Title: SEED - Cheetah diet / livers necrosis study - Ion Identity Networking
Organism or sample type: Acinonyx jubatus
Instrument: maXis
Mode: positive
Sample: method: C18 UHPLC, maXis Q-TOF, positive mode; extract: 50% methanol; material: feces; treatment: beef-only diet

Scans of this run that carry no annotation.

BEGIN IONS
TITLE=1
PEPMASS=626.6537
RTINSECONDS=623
190.9001 12
331.9582 6
355.0675 8
457.9985 8
475.9967 5
541.0139 16
542.0095 8
559.0231 6
622.0286 5
623.0337 100
624.0346 69
625.0332 7
END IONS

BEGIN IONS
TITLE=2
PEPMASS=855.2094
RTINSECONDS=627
223.0629 10
285.0105 12
299.0633 9
355.0718 39
356.0719 33
357.0684 30
358.0682 9
359.0290 13
371.1019 16
372.1033 14
373.1019 17
431.0896 10
447.1208 9
855.2061 100
END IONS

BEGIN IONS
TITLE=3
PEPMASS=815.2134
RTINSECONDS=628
149.0448 25
167.0560 15
221.0853 30
225.0424 18
239.0948 35
281.0506 35
285.0099 13
299.0605 40
300.0599 15
341.0180 14
355.0707 100
356.0706 34
357.0683 22
359.0306 25
END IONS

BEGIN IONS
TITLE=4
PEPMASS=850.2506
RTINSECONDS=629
223.0639 25
281.0522 13
285.0106 12
299.0614 27
341.0179 13
355.0705 100
356.0695 36
357.0703 15
359.0278 27
371.1002 36
372.1028 12
429.0884 26
430.0903 12
445.1193 13
END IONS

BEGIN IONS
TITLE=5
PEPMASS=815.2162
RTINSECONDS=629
147.0670 20
149.0423 14
221.0836 20
225.0411 17
239.0936 37
267.0017 14
281.0488 16
285.0087 34
299.0600 42
300.0677 24
355.0711 100
356.0710 37
357.0691 15
360.0311 14
END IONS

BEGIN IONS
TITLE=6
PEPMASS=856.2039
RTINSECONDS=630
190.9025 9
223.0663 13
299.0591 10
300.0681 13
301.0608 7
355.0714 20
356.0736 14
357.0714 34
358.0739 23
361.0275 11
372.0935 10
373.0994 13
446.1122 7
856.2057 100
END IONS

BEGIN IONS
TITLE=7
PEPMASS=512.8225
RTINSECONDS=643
226.2167 9
243.2429 6
253.2638 7
254.2491 100
255.2500 35
271.2721 13
281.2941 10
282.2795 83
283.2811 30
299.3068 11
310.3149 13
311.3123 6
318.7942 10
363.7950 9
END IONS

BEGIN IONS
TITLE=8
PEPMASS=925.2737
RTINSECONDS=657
223.0644 15
285.0093 14
299.0630 24
341.0190 13
355.0712 100
356.0704 32
357.0690 22
359.0297 26
371.1016 41
372.1040 13
429.0901 26
430.0901 16
431.0861 12
922.0089 18
END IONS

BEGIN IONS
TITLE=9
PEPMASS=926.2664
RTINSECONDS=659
223.0621 19
281.0495 20
285.0107 16
299.0617 27
355.0722 100
356.0699 32
357.0645 26
359.0286 37
371.1014 37
372.1046 17
429.0889 36
430.0923 18
445.1223 15
923.0143 18
END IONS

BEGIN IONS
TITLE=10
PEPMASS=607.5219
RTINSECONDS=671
135.0052 6
283.2639 7
605.4260 26
607.5287 100
END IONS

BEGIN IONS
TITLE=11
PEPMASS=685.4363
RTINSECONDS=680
685.4370 100
END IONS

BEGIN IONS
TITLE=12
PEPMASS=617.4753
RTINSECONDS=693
540.0063 7
558.0195 5
559.5167 100
560.5205 34
561.5311 7
615.5767 10
END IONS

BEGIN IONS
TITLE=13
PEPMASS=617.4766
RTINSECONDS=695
540.0046 4
559.5154 100
560.5219 36
561.5234 6
615.5752 6
END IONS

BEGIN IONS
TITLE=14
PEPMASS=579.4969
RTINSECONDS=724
80.9478 6
82.9434 4
158.9641 4
218.9227 3
577.3393 3
577.3878 5
579.4927 100
END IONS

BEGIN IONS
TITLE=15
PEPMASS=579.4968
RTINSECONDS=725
90.9795 6
216.9208 9
577.3881 10
579.4989 100
END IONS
